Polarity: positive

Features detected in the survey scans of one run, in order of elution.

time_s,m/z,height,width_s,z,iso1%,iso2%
828,186.976,3.1e1,6,-,-,-
828,158.963,2.2e1,5,-,-,-
829,141.985,3.5e1,4,-,-,-
829,617.424,2.3e1,7,-,-,-
829,141.957,1.7e1,4,-,-,-
829,634.424,1.1e1,3,-,-,-
830,525.379,2.2e1,4,-,-,-
830,144.980,1.3e1,4,-,-,-
830,245.878,2.2e1,9,-,-,-
830,537.182,1.8e1,3,-,-,-
830,633.436,1.5e1,4,-,-,-
830,137.968,1.3e1,5,-,-,-
830,618.430,1.3e1,5,-,-,-
831,125.969,1.1e1,4,-,-,-
831,141.989,3.6e1,4,-,-,-
831,223.990,2.3e1,8,-,-,-
831,284.911,2.0e1,3,-,-,-
831,527.234,1.1e1,3,-,-,-
832,138.980,1.6e1,7,-,-,-
832,399.318,1.2e1,3,-,-,-
833,340.356,2.8e1,14,-,-,-
833,182.962,2.4e1,3,-,-,-
833,113.964,1.4e1,9,-,-,-
833,290.613,1.3e1,4,-,-,-
834,399.305,2.0e1,8,-,-,-
835,158.967,2.0e1,3,-,-,-
835,341.264,1.1e1,7,-,-,-
835,186.982,3.4e1,12,-,-,-
836,182.969,3.2e1,6,-,-,-
836,241.889,1.7e1,13,-,-,-
836,165.997,1.4e1,4,-,-,-
837,243.885,4.2e1,12,-,-,-
837,443.337,1.2e1,5,-,-,-
838,417.247,1.5e1,5,-,-,-
839,144.990,1.2e1,3,-,-,-
839,633.405,2.5e1,2,-,-,-
839,245.879,2.3e1,5,-,-,-
839,158.964,1.7e1,3,-,-,-
840,618.416,2.4e1,2,-,-,-
840,110.022,1.9e1,6,-,-,-
840,113.967,1.3e1,5,-,-,-
840,140.995,4.2e1,10,-,-,-
840,284.913,2.8e1,14,-,-,-
840,505.258,1.6e1,8,-,-,-
841,599.408,4.2e1,7,-,-,-
841,600.410,2.9e1,4,-,-,-
841,101.507,1.3e1,8,-,-,-
841,617.421,3.1e1,6,-,-,-
841,615.411,2.4e1,5,-,-,-
842,140.997,4.8e1,14,-,-,-
842,101.009,1.2e1,37,-,-,-
843,592.582,1.2e1,3,-,-,-
843,566.569,1.1e1,4,-,-,-
843,145.957,3.3e1,19,-,-,-
845,156.995,1.4e1,8,-,-,-
845,256.917,1.3e1,8,-,-,-
846,263.235,3.3e1,5,-,-,-
846,337.277,3.0e1,10,-,-,-
846,466.420,1.7e1,3,-,-,-
846,141.985,5.3e1,20,-,-,-
847,144.987,1.4e1,5,-,-,-
848,241.889,1.7e1,8,-,-,-
849,243.890,4.2e1,4,-,-,-
849,443.339,1.9e1,2,-,-,-
849,281.236,1.1e1,5,-,-,-
849,113.965,1.6e1,5,-,-,-
849,138.976,1.4e1,17,-,-,-
849,101.508,1.4e1,25,-,-,-
850,117.961,2.0e1,5,-,-,-
850,167.992,1.1e1,5,-,-,-
851,286.914,1.1e1,6,-,-,-
852,284.915,3.0e1,5,-,-,-
852,336.149,2.0e1,4,-,-,-
852,443.328,1.7e1,9,-,-,-
853,399.302,2.2e1,7,-,-,-
853,165.989,2.1e1,12,-,-,-
853,452.422,1.1e1,4,-,-,-
853,141.958,1.8e1,4,-,-,-
854,182.965,3.3e1,12,-,-,-
854,927.248,1.1e1,4,-,-,-
855,284.910,2.4e1,8,-,-,-
855,619.438,1.6e1,4,-,-,-
855,385.197,1.4e1,3,-,-,-
855,335.257,1.1e1,4,-,-,-
855,497.319,1.9e1,3,-,-,-
855,110.019,1.8e1,10,-,-,-
855,632.616,1.3e1,9,-,-,-
856,384.192,1.8e1,5,-,-,-
857,733.451,5.7e1,8,-,-,-
857,531.396,5.3e1,4,-,-,-
857,311.256,2.0e1,7,-,-,-
857,241.887,1.8e1,12,-,-,-
857,578.562,1.4e1,7,-,-,-
857,665.414,1.3e1,4,-,-,-
857,616.571,1.1e1,6,-,-,-
858,299.205,1.3e1,4,-,-,-
858,142.992,2.8e1,22,-,-,-
858,381.249,1.6e1,3,-,-,-
858,712.447,1.3e1,4,-,-,-
858,365.243,1.3e1,3,-,-,-
859,672.420,3.5e1,5,-,-,-
859,167.108,1.8e1,5,-,-,-
859,245.886,2.5e1,5,-,-,-
859,101.072,2.0e1,9,-,-,-
859,263.239,1.9e1,3,-,-,-
860,140.996,4.9e1,23,-,-,-
860,581.392,2.9e1,3,-,-,-
860,113.967,2.1e1,4,-,-,-
860,582.410,1.7e1,5,-,-,-
860,233.155,1.1e1,5,-,-,-
861,186.982,3.8e1,9,-,-,-
861,145.958,3.4e1,19,-,-,-
861,142.989,2.2e1,3,-,-,-
861,492.448,1.1e1,5,-,-,-
861,597.402,1.7e1,4,-,-,-
861,263.233,1.6e1,4,-,-,-
861,649.412,1.4e1,5,-,-,-
861,568.601,1.2e1,7,-,-,-
862,443.339,1.9e1,3,-,-,-
862,355.281,3.2e1,9,-,-,-
862,144.990,1.2e1,3,-,-,-
862,270.096,1.1e1,3,-,-,-
862,271.100,1.1e1,4,-,-,-
863,223.991,2.4e1,20,-,-,-
863,422.385,1.6e1,4,-,-,-
863,550.532,1.6e1,7,-,-,-
863,554.566,1.3e1,7,-,-,-
863,620.614,1.2e1,3,-,-,-
863,114.016,1.1e1,9,-,-,-
863,580.580,1.1e1,3,-,-,-
864,582.605,1.4e1,4,-,-,-
865,417.248,1.5e1,7,-,-,-
865,552.545,1.3e1,5,-,-,-
865,408.367,1.1e1,7,-,-,-
866,244.892,1.3e1,7,-,-,-
866,141.956,2.0e1,3,-,-,-
866,562.531,1.4e1,7,-,-,-
866,608.620,1.3e1,7,-,-,-
867,186.986,3.2e1,4,-,-,-
867,466.265,1.9e1,8,-,-,-
867,618.608,1.2e1,4,-,-,-
867,243.886,5.2e1,23,-,-,-
867,590.559,1.6e1,4,-,-,-
868,620.617,1.6e1,4,-,-,-
868,578.570,1.6e1,7,-,-,-
868,141.984,5.0e1,9,-,-,-
868,539.193,4.1e1,10,-,-,-
868,592.579,1.5e1,5,-,-,-
868,619.427,1.1e1,2,-,-,-
869,245.885,2.7e1,14,-,-,-
869,646.618,1.2e1,3,-,-,-
869,165.993,2.3e1,11,-,-,-
869,615.407,2.3e1,4,-,-,-
869,256.923,1.4e1,4,-,-,-
869,452.412,1.1e1,3,-,-,-
869,518.455,1.1e1,5,-,-,-
869,156.995,1.1e1,4,-,-,-
870,505.249,5.8e1,12,-,-,-
870,541.193,1.7e1,5,-,-,-
870,568.578,1.6e1,5,-,-,-
870,468.473,1.3e1,6,-,-,-
871,115.964,2.9e1,4,-,-,-
871,566.560,1.7e1,7,-,-,-
871,636.632,1.7e1,4,-,-,-
871,480.451,1.3e1,7,-,-,-
871,501.333,1.2e1,3,-,-,-
871,101.069,2.2e1,8,-,-,-
871,482.472,1.6e1,5,-,-,-
871,540.554,1.4e1,6,-,-,-
872,539.189,4.2e1,3,-,-,-
872,186.981,3.5e1,16,-,-,-
872,448.253,2.9e1,11,-,-,-
872,182.964,2.7e1,7,-,-,-
872,613.237,1.3e1,4,-,-,-
873,367.188,1.9e1,5,-,-,-
873,524.521,1.4e1,5,-,-,-
873,560.510,1.2e1,4,-,-,-
873,125.974,1.1e1,7,-,-,-
874,610.623,1.8e1,4,-,-,-
874,101.507,1.7e1,5,-,-,-
874,600.404,1.5e1,6,-,-,-
874,576.544,1.2e1,3,-,-,-
874,149.027,1.0e1,5,-,-,-
874,580.578,1.7e1,5,-,-,-
874,534.494,1.2e1,5,-,-,-
875,582.587,1.3e1,5,-,-,-
875,156.990,1.2e1,5,-,-,-
875,101.013,1.1e1,5,-,-,-
875,606.603,1.7e1,5,-,-,-
875,482.474,1.4e1,3,-,-,-
876,286.912,1.5e1,6,-,-,-
876,312.269,1.1e1,3,-,-,-
876,165.989,1.8e1,7,-,-,-
876,550.534,1.5e1,6,-,-,-
876,578.563,1.5e1,4,-,-,-
877,101.074,2.0e1,4,-,-,-
877,564.541,1.6e1,5,-,-,-
877,507.272,1.8e1,4,-,-,-
877,522.491,1.7e1,3,-,-,-
878,223.990,2.7e1,7,1,22,-
878,568.590,1.2e1,6,-,-,-
878,537.520,1.1e1,3,-,-,-
878,588.552,1.1e1,4,-,-,-
878,550.545,1.4e1,6,-,-,-
878,554.559,1.1e1,5,-,-,-
879,494.471,2.1e1,8,-,-,-
879,634.636,1.4e1,4,-,-,-
879,141.987,4.5e1,8,-,-,-
879,594.586,1.7e1,4,-,-,-
879,100.958,1.2e1,3,-,-,-
879,466.438,1.1e1,3,-,-,-
880,311.258,4.7e1,21,-,-,-
880,313.273,4.0e1,6,-,-,-
880,541.197,3.2e1,6,-,-,-
880,508.486,1.9e1,5,-,-,-
880,480.441,2.0e1,5,-,-,-
880,137.970,1.2e1,3,-,-,-
881,140.995,4.8e1,10,-,-,-
881,636.647,1.4e1,4,-,-,-
881,544.487,1.2e1,8,-,-,-
881,673.390,1.1e1,5,-,-,-
881,101.009,1.1e1,12,-,-,-
881,644.609,1.0e1,6,-,-,-
881,542.209,1.4e1,4,-,-,-
881,662.653,1.3e1,5,-,-,-
881,158.960,1.2e1,5,-,-,-
882,141.984,5.0e1,8,-,-,-
882,313.278,5.0e1,5,-,-,-
882,599.412,4.5e1,6,-,-,-
882,145.959,3.0e1,3,-,-,-
882,557.399,2.7e1,4,-,-,-
882,413.283,2.2e1,6,-,-,-
882,568.581,1.9e1,6,-,-,-
882,467.271,1.7e1,7,-,-,-
882,452.424,1.3e1,5,-,-,-
882,535.506,1.3e1,4,-,-,-
882,583.414,5.4e1,4,-,-,-
882,616.409,3.1e1,5,-,-,-
882,657.435,3.0e1,3,-,-,-
882,618.611,2.0e1,4,-,-,-
882,585.440,1.5e1,2,-,-,-
882,632.620,1.4e1,4,-,-,-
883,656.427,4.2e1,5,-,-,-
883,182.964,3.4e1,8,1,21,-
883,633.414,2.1e1,6,-,-,-
883,548.516,1.5e1,7,-,-,-
883,453.787,1.2e1,5,-,-,-
883,523.507,1.1e1,3,-,-,-
883,524.525,1.9e1,4,-,-,-
883,522.507,1.6e1,4,-,-,-
883,185.992,1.2e1,6,-,-,-
884,538.541,1.7e1,5,-,-,-
884,602.570,1.4e1,3,-,-,-
884,101.070,2.2e1,11,-,-,-
884,156.992,1.2e1,4,-,-,-
884,546.495,1.1e1,4,-,-,-
884,628.582,1.1e1,8,-,-,-
885,271.093,2.1e1,10,-,-,-
885,290.608,1.7e1,5,-,-,-
885,671.640,1.1e1,3,-,-,-
885,448.252,4.4e1,10,-,-,-
885,507.263,4.3e1,8,-,-,-
885,145.952,2.7e1,3,-,-,-
885,223.993,2.1e1,9,-,-,-
885,286.907,1.5e1,6,-,-,-
886,284.917,3.3e1,6,-,-,-
886,478.443,1.3e1,3,-,-,-
886,492.453,1.3e1,3,-,-,-
886,638.648,1.3e1,5,-,-,-
886,578.567,2.8e1,10,-,-,-
886,620.610,2.4e1,14,-,-,-
886,142.993,2.3e1,22,-,-,-
886,101.073,2.2e1,11,-,-,-
886,588.558,1.8e1,8,-,-,-
886,508.485,1.6e1,3,-,-,-
886,613.225,1.2e1,9,-,-,-
886,688.671,1.1e1,4,-,-,-
887,566.555,2.4e1,4,-,-,-
887,165.994,2.0e1,5,-,-,-
887,632.607,1.9e1,8,1,58,-
887,241.883,1.9e1,5,-,-,-
887,576.547,1.9e1,6,-,-,-
887,496.488,1.6e1,12,-,-,-
887,244.892,1.3e1,9,-,-,-
887,186.984,3.5e1,2,-,-,-
887,536.509,2.0e1,5,-,-,-
888,138.981,1.6e1,3,-,-,-
888,558.500,1.2e1,7,-,-,-
888,149.025,1.1e1,15,-,-,-
888,608.615,2.4e1,5,-,-,-
888,494.470,1.9e1,2,-,-,-
888,520.485,1.7e1,10,-,-,-
888,470.473,1.4e1,9,-,-,-
888,577.561,1.1e1,6,-,-,-
888,628.581,1.1e1,3,-,-,-
889,1082.557,2.5e1,3,3,120,-
889,1099.229,2.1e1,4,-,-,-
889,634.623,2.0e1,2,-,-,-
889,590.563,2.0e1,4,-,-,-
889,1089.552,1.8e1,3,-,-,-
889,537.191,1.3e1,6,-,-,-
889,1089.868,1.2e1,4,-,-,-
889,548.524,1.9e1,5,-,-,-
889,618.600,1.9e1,3,-,-,-
889,650.654,1.5e1,8,-,-,-
889,1092.857,1.0e1,3,-,-,-
890,604.585,2.3e1,9,-,-,-
890,413.274,1.8e1,5,-,-,-
890,607.174,1.2e1,5,-,-,-
890,549.522,1.1e1,4,-,-,-
890,522.510,2.2e1,5,-,-,-
890,1098.888,1.7e1,4,-,-,-
890,369.261,1.6e1,4,-,-,-
891,873.521,2.7e1,4,-,-,-
891,510.507,2.5e1,5,-,-,-
891,622.628,2.4e1,3,-,-,-
891,496.479,2.4e1,3,-,-,-
891,508.477,2.2e1,5,-,-,-
891,594.603,2.2e1,5,-,-,-
891,540.195,2.0e1,12,-,-,-
891,454.435,1.8e1,4,-,-,-
891,483.265,1.7e1,5,-,-,-
891,518.469,1.6e1,3,-,-,-
891,536.520,2.1e1,3,-,-,-
891,610.616,2.0e1,10,-,-,-
891,537.202,1.1e1,2,-,-,-
892,506.257,4.9e1,9,-,-,-
892,223.987,2.7e1,3,-,-,-
892,144.984,2.1e1,3,-,-,-
892,498.504,1.8e1,10,-,-,-
892,630.585,1.8e1,8,-,-,-
892,609.183,1.2e1,7,-,-,-
892,284.912,5.0e1,11,-,-,-
892,271.096,2.9e1,12,-,-,-
892,639.126,2.8e1,10,-,-,-
892,494.483,2.1e1,3,-,-,-
892,543.193,2.0e1,4,-,-,-
892,676.654,1.4e1,3,-,-,-
892,293.891,1.1e1,5,-,-,-
893,467.261,2.3e1,4,-,-,-
893,616.587,2.0e1,10,-,-,-
893,448.259,4.8e1,7,1,45,-
893,606.594,2.6e1,5,-,-,-
893,566.567,2.2e1,5,-,-,-
893,658.634,1.3e1,6,-,-,-
893,572.514,1.1e1,6,-,-,-
893,603.566,1.1e1,4,-,-,-
894,633.418,1.8e1,5,-,-,-
894,485.288,1.6e1,4,-,-,-
894,646.630,1.5e1,5,-,-,-
894,767.466,1.5e1,6,-,-,-
894,635.620,1.3e1,5,-,-,-
894,540.550,2.2e1,5,-,-,-
894,616.573,2.0e1,5,-,-,-
894,642.605,1.4e1,6,-,-,-
894,101.966,1.2e1,6,-,-,-
895,282.281,5.7e1,5,-,-,-
895,600.414,2.6e1,8,-,-,-
895,314.273,1.7e1,7,-,-,-
895,270.596,1.5e1,7,-,-,-
896,506.257,5.6e1,13,-,-,-
896,554.563,2.3e1,9,-,-,-
896,506.479,2.3e1,7,-,-,-
896,512.511,2.2e1,10,-,-,-
896,632.616,2.0e1,4,-,-,-
896,312.262,1.6e1,7,-,-,-
896,291.610,1.4e1,15,-,-,-
896,270.601,1.4e1,5,-,-,-
896,113.519,1.2e1,13,-,-,-
896,433.235,1.2e1,5,-,-,-
896,623.647,1.2e1,7,-,-,-
896,686.502,1.1e1,8,-,-,-
896,245.881,4.1e1,5,1,23,-
896,599.403,2.3e1,2,-,-,-
896,621.620,1.9e1,4,-,-,-
896,617.415,1.9e1,7,-,-,-
896,313.910,1.5e1,8,-,-,-
897,526.542,1.7e1,5,-,-,-
897,676.675,1.6e1,5,-,-,-
897,644.614,1.5e1,8,-,-,-
897,100.955,1.4e1,4,-,-,-
897,470.469,1.3e1,4,-,-,-
897,547.502,1.0e1,5,-,-,-
897,578.568,2.7e1,6,-,-,-
897,580.572,2.5e1,2,-,-,-
897,648.651,2.2e1,7,-,-,-
897,286.906,2.0e1,4,-,-,-
897,567.559,1.9e1,4,-,-,-
897,271.100,1.8e1,4,-,-,-
897,492.460,1.5e1,8,-,-,-
897,615.414,1.3e1,5,-,-,-
898,552.550,2.5e1,14,-,-,-
898,758.563,1.2e1,5,-,-,-
898,554.554,2.4e1,4,-,-,-
898,241.886,2.2e1,10,-,-,-
898,478.436,1.5e1,7,-,-,-
898,518.480,1.4e1,4,-,-,-
898,678.684,1.4e1,8,-,-,-
898,167.994,1.4e1,4,-,-,-
898,521.500,1.2e1,3,-,-,-
